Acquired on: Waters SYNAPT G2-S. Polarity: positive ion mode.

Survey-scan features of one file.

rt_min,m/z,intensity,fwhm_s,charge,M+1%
18.99,696.436,4.2e2,113,-,-
18.99,540.449,4.2e2,32,-,-
18.99,838.785,3.2e2,37,-,-
19.05,182.190,7.9e2,187,-,-
19.05,170.165,5.5e2,126,-,-
19.05,665.458,4.4e2,244,-,-
19.05,811.749,4.3e2,65,-,-
19.05,320.293,3.8e2,85,-,-
19.05,318.280,3.8e2,52,-,-
19.05,780.702,3.4e2,62,-,-
19.05,427.388,3.3e2,50,-,-
19.05,389.397,2.8e2,25,-,-
19.05,221.117,2.8e2,45,-,-
19.13,838.237,7.3e2,52,-,-
19.13,174.090,4.6e2,340,-,-
19.13,307.202,4.3e2,33,-,-
19.13,262.180,4.2e2,162,-,-
19.13,520.136,4.0e2,40,-,-
19.13,584.472,3.8e2,90,-,-
19.13,165.139,3.5e2,65,-,-
19.13,672.528,3.5e2,48,-,-
19.13,570.459,3.4e2,32,-,-
19.13,119.087,3.4e2,45,-,-
19.13,766.682,2.8e2,33,-,-
19.13,688.513,2.6e2,40,-,-
19.19,415.252,6.7e2,85,-,-
19.19,782.713,6.0e2,45,-,-
19.19,170.117,4.4e2,40,-,-
19.19,210.177,4.0e2,37,-,-
19.19,325.212,3.4e2,65,-,-
19.19,198.989,3.4e2,17,-,-
19.19,270.316,3.3e2,77,-,-
19.19,633.111,3.1e2,20,-,-
19.19,149.095,2.5e2,28,-,-
19.27,781.158,7.9e2,37,-,-
19.27,207.150,4.3e2,45,-,-
19.27,311.115,3.8e2,28,-,-
19.27,320.716,3.5e2,85,-,-
19.27,546.399,3.4e2,48,-,-
19.33,711.205,6.2e2,53,-,-
19.33,459.276,4.3e2,28,-,-
19.33,608.391,3.9e2,89,-,-
19.33,754.242,3.5e2,105,-,-
19.33,806.716,3.5e2,40,-,-
19.33,843.680,3.4e2,40,-,-
19.33,732.542,3.2e2,97,-,-
19.33,188.128,3.1e2,45,-,-
19.33,694.185,2.8e2,45,-,-
19.33,154.122,2.7e2,32,-,-
19.33,701.418,2.6e2,33,-,-
19.41,552.630,5.5e2,25,-,-
19.41,621.391,4.8e2,28,-,-
19.41,577.124,4.0e2,77,-,-
19.41,848.757,3.8e2,81,-,-
19.41,461.198,3.6e2,65,-,-
19.41,810.735,3.1e2,48,-,-
19.41,290.174,3.1e2,28,-,-
19.46,237.160,5.3e2,70,-,-
19.46,838.769,4.8e2,53,-,-
19.46,728.217,3.0e2,81,-,-
19.46,151.123,2.8e2,32,-,-
19.52,218.108,6.2e2,70,-,-
19.52,822.743,5.2e2,65,-,-
19.52,805.241,5.2e2,121,-,-
19.52,207.186,4.8e2,260,-,-
19.52,753.236,4.3e2,64,-,-
19.52,248.060,2.9e2,25,-,-
19.60,226.144,6.2e2,80,-,-
19.60,250.192,5.6e2,53,-,-
19.60,179.119,4.2e2,28,-,-
19.60,570.456,3.5e2,108,-,-
19.60,441.319,3.1e2,48,-,-
19.66,487.503,7.6e2,118,-,-
19.66,476.305,5.3e2,230,-,-
19.66,274.171,3.7e2,35,-,-
19.66,344.992,2.9e2,25,-,-
19.66,282.207,2.7e2,40,-,-
19.74,729.225,5.6e2,97,-,-
19.74,552.636,3.2e2,57,-,-
19.74,225.161,2.6e2,45,-,-
19.80,369.430,4.8e2,68,-,-
19.80,611.352,4.0e2,134,-,-
19.80,784.486,3.6e2,120,-,-
19.80,540.445,3.6e2,80,-,-
19.80,109.102,2.4e2,37,-,-
19.88,706.138,7.3e2,37,-,-
19.88,709.126,3.4e2,85,-,-
19.88,570.596,3.2e2,45,-,-
19.94,710.212,4.8e2,32,-,-
19.94,788.605,4.1e2,48,-,-
19.94,224.165,4.0e2,70,-,-
19.94,424.363,3.7e2,56,-,-
19.94,672.519,3.4e2,52,-,-
19.94,373.218,3.3e2,40,-,-
19.94,740.465,2.5e2,23,-,-
19.99,379.193,3.9e2,68,-,-
20.07,728.228,8.0e2,85,-,-
20.07,313.320,6.1e2,60,-,-
20.07,129.102,5.3e2,113,-,-
20.13,822.743,5.5e2,73,1,49
20.13,711.209,4.5e2,77,-,-
20.13,502.372,3.6e2,68,-,-
20.13,427.388,3.4e2,48,-,-
20.13,523.600,2.8e2,53,-,-
20.13,208.033,2.5e2,33,-,-
20.21,181.159,5.5e2,202,-,-
20.21,252.170,5.1e2,52,-,-
20.21,149.046,3.8e2,32,-,-
20.21,318.279,3.4e2,52,-,-
20.21,533.339,3.3e2,57,-,-
20.21,402.411,3.1e2,23,-,-
20.21,311.116,2.6e2,28,-,-
20.21,702.532,2.5e2,25,-,-
20.21,753.467,2.3e2,37,-,-
20.27,786.602,6.2e2,113,-,-
20.27,837.761,3.9e2,73,-,-
20.27,629.316,3.5e2,36,-,-
20.27,241.237,3.1e2,96,-,-
20.27,355.217,2.9e2,32,-,-
20.35,210.157,5.4e2,263,-,-
20.35,347.314,4.9e2,178,-,-
20.35,246.125,4.2e2,64,-,-
20.35,286.313,4.0e2,28,-,-
20.35,344.228,3.3e2,37,-,-
20.35,431.087,3.1e2,28,-,-
20.35,693.453,2.9e2,40,-,-
20.35,236.164,2.3e2,36,-,-
20.35,151.124,1.9e2,23,-,-
20.41,211.181,5.0e2,113,-,-
20.41,723.518,4.0e2,28,-,-
20.41,837.775,2.1e2,20,-,-
20.41,175.145,2.1e2,40,-,-
20.47,753.229,3.6e2,45,-,-
20.47,372.064,3.4e2,68,-,-
20.47,176.129,3.0e2,20,-,-
20.47,332.213,3.0e2,28,-,-
20.47,137.097,2.5e2,43,-,-
20.47,489.055,2.5e2,43,-,-
20.54,170.128,4.6e2,68,-,-
20.54,371.101,4.0e2,150,-,-
20.54,253.145,3.7e2,33,-,-
20.54,517.343,3.1e2,36,-,-
20.54,371.325,3.0e2,28,-,-
20.54,109.102,3.0e2,68,-,-
20.54,320.715,2.5e2,36,-,-
20.60,577.367,4.8e2,85,-,-
20.60,154.122,3.8e2,48,-,-
20.60,237.078,3.4e2,48,-,-
20.60,782.155,3.2e2,25,-,-
20.60,614.479,2.9e2,40,-,-
20.68,155.088,7.1e2,68,-,-
20.68,349.183,4.3e2,126,-,-
20.68,405.224,3.3e2,33,-,-
20.68,181.034,2.8e2,43,-,-
20.74,487.506,7.6e2,53,-,-
20.74,280.190,5.3e2,220,-,-
20.74,700.558,3.3e2,28,-,-
20.74,311.271,2.4e2,28,-,-
20.82,289.139,5.8e2,36,-,-
20.82,117.114,5.7e2,68,-,-
20.82,476.306,4.9e2,100,-,-
20.82,787.599,3.3e2,40,-,-
20.82,213.240,3.0e2,20,-,-
20.88,781.158,8.2e2,23,-,-
20.88,728.221,6.6e2,36,-,-
20.88,848.765,4.0e2,64,-,-
20.88,516.540,3.7e2,61,-,-
20.88,369.426,3.0e2,35,-,-
20.88,688.518,2.8e2,32,-,-
20.94,367.155,3.8e2,48,-,-
20.94,264.196,2.6e2,88,-,-
21.01,804.254,6.1e2,72,-,-
21.01,711.210,3.9e2,28,-,-
21.01,768.708,3.6e2,48,-,-
21.01,753.241,3.5e2,65,-,-
21.01,570.596,3.1e2,43,-,-
21.01,178.873,3.0e2,48,-,-
21.01,546.397,3.0e2,52,-,-
21.01,816.642,2.5e2,60,-,-
21.01,496.418,2.4e2,40,-,-
21.07,614.179,7.4e2,93,-,-
21.07,222.170,4.4e2,93,-,-
21.07,237.161,3.6e2,37,-,-
21.07,358.068,2.6e2,45,-,-
21.07,236.201,2.3e2,25,-,-
21.15,313.322,5.1e2,65,-,-
21.15,849.772,4.6e2,85,-,-
21.15,322.210,4.4e2,35,-,-
21.15,665.461,4.1e2,56,-,-
21.15,357.012,3.7e2,20,-,-
21.15,170.165,3.0e2,56,-,-
21.15,828.517,2.6e2,32,-,-
21.15,132.057,2.3e2,43,-,-
21.21,354.284,6.7e2,324,-,-
21.21,483.219,4.9e2,161,-,-
21.21,234.185,4.7e2,118,-,-
21.21,393.208,3.0e2,37,-,-
21.21,523.597,2.3e2,53,-,-
21.29,309.218,7.5e2,40,-,-
21.29,487.511,5.5e2,23,-,-
21.29,824.755,5.1e2,25,-,-
21.29,644.494,4.3e2,57,-,-
21.29,836.755,4.0e2,81,-,-
21.29,527.247,3.9e2,37,-,-
21.29,101.060,3.7e2,61,-,-
21.29,319.284,3.6e2,150,-,-
21.29,614.480,3.0e2,32,-,-
21.35,591.386,4.2e2,37,-,-
21.35,311.204,3.9e2,37,-,-
21.35,693.454,3.4e2,61,-,-
21.35,365.136,3.3e2,28,-,-
21.35,690.196,3.1e2,57,-,-
21.35,179.117,3.1e2,37,-,-
21.35,405.223,2.7e2,28,-,-
21.35,797.741,2.5e2,52,-,-
21.41,283.176,7.3e2,110,-,-
21.41,786.592,6.0e2,141,-,-
21.41,280.096,5.6e2,288,-,-
21.41,193.171,5.3e2,77,-,-
21.41,395.167,4.8e2,133,-,-
21.41,607.390,4.1e2,70,-,-
21.41,102.092,3.9e2,108,-,-
21.41,796.727,3.7e2,28,-,-
21.41,600.466,3.7e2,121,-,-
21.41,225.160,3.5e2,53,-,-
21.41,402.406,3.2e2,48,-,-
21.41,811.752,3.2e2,48,-,-
21.41,307.201,3.2e2,41,-,-
21.41,685.430,2.8e2,32,-,-
21.41,702.406,2.7e2,23,-,-
21.49,119.088,5.0e2,68,-,-
21.49,783.139,4.4e2,25,-,-
21.49,608.389,4.2e2,154,-,-
21.49,831.677,3.2e2,35,-,-
21.49,343.018,3.2e2,40,-,-
21.49,454.211,3.0e2,81,-,-
21.49,709.443,3.0e2,73,-,-
21.49,487.497,2.9e2,28,-,-
21.49,345.165,2.1e2,21,-,-
21.54,212.164,4.7e2,88,-,-
21.54,809.736,4.1e2,60,-,-
21.54,329.193,3.5e2,153,-,-
21.54,680.477,2.9e2,20,-,-
21.54,681.491,2.6e2,85,-,-
21.62,564.356,6.5e2,130,-,-
21.62,374.341,4.8e2,37,-,-
21.62,343.296,3.8e2,17,-,-
21.62,166.109,3.5e2,37,-,-
21.62,262.179,3.2e2,41,-,-
21.62,551.504,3.1e2,45,-,-
21.62,788.596,2.9e2,28,-,-
21.62,795.725,2.5e2,24,-,-
21.62,373.220,2.5e2,37,-,-
21.68,198.990,4.0e2,60,-,-
21.68,837.768,3.6e2,40,-,-
21.68,750.519,3.6e2,77,-,-
21.68,325.212,2.4e2,61,-,-
21.76,226.144,3.6e2,81,-,-
21.76,445.289,3.6e2,37,-,-
21.76,649.428,3.3e2,20,-,-
21.76,728.588,3.2e2,40,-,-
21.76,270.315,2.9e2,73,-,-
21.76,628.497,2.7e2,20,-,-
21.76,849.440,2.3e2,32,-,-
21.82,362.369,6.7e2,110,-,-
21.82,541.256,5.7e2,72,-,-
21.82,644.483,2.4e2,28,-,-
21.88,349.183,6.2e2,73,-,-
21.88,261.196,3.5e2,61,-,-
21.88,696.435,2.8e2,37,-,-
21.88,685.440,2.4e2,40,-,-
21.96,541.262,6.9e2,110,-,-
21.96,701.412,5.2e2,48,-,-
21.96,673.338,4.8e2,113,-,-
21.96,317.135,2.6e2,48,-,-
22.02,289.146,6.5e2,44,-,-
22.02,810.749,5.3e2,125,-,-
22.02,341.351,5.0e2,93,-,-
22.02,822.754,4.7e2,65,-,-
22.02,516.540,4.1e2,28,-,-
22.02,343.012,3.8e2,28,-,-
22.02,187.127,3.7e2,60,-,-
22.02,268.978,3.4e2,195,-,-
22.02,358.044,2.7e2,48,-,-
22.02,237.078,2.2e2,32,-,-
22.10,237.160,4.2e2,80,-,-
22.10,665.419,4.0e2,105,-,-
22.10,101.060,3.9e2,24,-,-
22.10,170.118,3.9e2,110,-,-
22.10,489.053,3.5e2,158,-,-
22.10,731.129,3.3e2,73,-,-
22.10,358.069,3.3e2,37,-,-
22.10,323.129,3.2e2,37,-,-
22.10,324.233,2.4e2,28,-,-
22.10,829.667,2.0e2,33,-,-
22.15,371.226,7.4e2,60,-,-
22.15,533.338,4.7e2,44,-,-
22.15,834.749,4.4e2,53,-,-
22.15,519.136,4.3e2,90,-,-
22.15,763.200,3.8e2,45,-,-
22.15,359.240,3.7e2,57,-,-
22.15,241.235,3.5e2,28,-,-
22.15,469.391,2.8e2,33,-,-
22.23,782.136,6.0e2,37,-,-
22.23,503.330,4.5e2,93,-,-
22.23,753.233,4.5e2,93,-,-
22.23,459.270,3.9e2,72,-,-
22.23,763.175,3.8e2,48,-,-
22.23,343.295,3.5e2,24,-,-
22.23,129.103,3.5e2,37,-,-
22.23,431.085,3.3e2,53,-,-
22.23,552.634,3.2e2,60,-,-
22.23,165.139,2.9e2,48,-,-
22.23,614.481,2.6e2,25,-,-
22.29,796.735,6.8e2,101,-,-
22.29,292.189,4.7e2,28,-,-
22.29,369.426,4.3e2,48,-,-
22.29,389.251,3.9e2,33,-,-
22.29,561.374,3.4e2,85,-,-
22.29,344.992,3.2e2,48,-,-
22.29,372.063,2.5e2,45,-,-
22.29,848.774,2.5e2,40,-,-
22.35,298.346,3.5e2,44,-,-
22.35,567.322,3.2e2,35,-,-
22.35,224.165,3.2e2,33,-,-
22.35,584.470,3.0e2,125,-,-
22.43,376.356,6.1e2,57,-,-
22.43,836.768,5.1e2,88,-,-
22.43,274.170,4.4e2,100,-,-
22.43,365.134,3.8e2,113,-,-
22.43,287.126,3.6e2,40,-,-
22.43,319.283,3.2e2,57,-,-
22.43,753.473,2.9e2,52,-,-
22.49,342.017,6.9e2,113,-,-
22.49,125.026,6.3e2,105,-,-
22.49,517.349,4.7e2,117,-,-
22.49,423.240,4.3e2,28,-,-
22.49,782.719,3.3e2,85,-,-
22.49,236.201,3.3e2,48,-,-
22.49,262.180,3.1e2,48,-,-
22.49,332.211,3.1e2,68,-,-
22.49,207.149,3.1e2,121,-,-
22.49,184.182,2.7e2,65,-,-
22.57,359.237,4.8e2,52,-,-
22.57,838.235,4.3e2,65,-,-
22.57,665.458,4.3e2,48,-,-
22.57,318.280,4.0e2,37,-,-
22.57,429.296,2.7e2,45,-,-
22.57,768.706,2.5e2,32,-,-
22.57,658.511,2.5e2,68,-,-
22.63,193.145,6.3e2,93,-,-
22.63,322.210,4.9e2,105,-,-
22.63,212.164,4.1e2,40,-,-
22.63,313.320,4.0e2,110,-,-
22.63,822.744,3.9e2,28,-,-
22.63,162.092,3.7e2,85,-,-
22.63,209.011,3.7e2,93,-,-
22.63,788.608,3.6e2,77,-,-
22.63,227.200,3.3e2,37,-,-
22.63,297.217,3.2e2,57,-,-
22.63,825.770,2.9e2,57,-,-
22.63,101.009,2.7e2,44,-,-
22.63,459.308,2.7e2,53,-,-
22.63,210.174,2.5e2,28,-,-
22.63,135.080,2.5e2,28,-,-
22.70,415.252,4.3e2,101,-,-
22.70,102.969,4.0e2,68,-,-
22.70,296.291,3.7e2,32,-,-
22.70,319.115,3.5e2,40,-,-
22.70,224.057,3.2e2,25,-,-
22.70,483.176,2.6e2,28,-,-
22.76,454.211,3.2e2,20,-,-
22.76,393.208,2.7e2,28,-,-
22.76,570.458,2.4e2,37,-,-
22.76,233.163,2.4e2,28,-,-
22.82,368.421,7.1e2,28,-,-
22.82,848.762,4.3e2,15,1,77
22.82,614.171,4.3e2,48,-,-
22.82,591.381,3.3e2,78,-,-
22.82,223.063,3.2e2,57,-,-
22.82,379.194,3.2e2,37,-,-
22.82,454.403,2.3e2,28,-,-
22.90,170.137,6.3e2,81,-,-
22.90,371.229,5.9e2,41,-,-
22.90,652.407,4.7e2,44,-,-
22.90,673.342,4.4e2,48,-,-
22.90,605.400,4.1e2,73,-,-
22.90,228.101,3.5e2,32,-,-
22.90,435.364,2.9e2,28,-,-
22.90,329.209,2.2e2,33,-,-
22.96,400.983,3.9e2,133,-,-
22.96,357.240,3.6e2,125,-,-
22.96,283.263,3.3e2,33,-,-
22.96,296.296,3.3e2,41,-,-
22.96,520.335,3.3e2,24,-,-
23.04,346.314,6.1e2,20,-,-
23.04,349.185,4.8e2,57,-,-
23.04,222.170,4.7e2,77,-,-
23.04,567.328,4.4e2,60,-,-
23.04,226.144,3.6e2,60,-,-
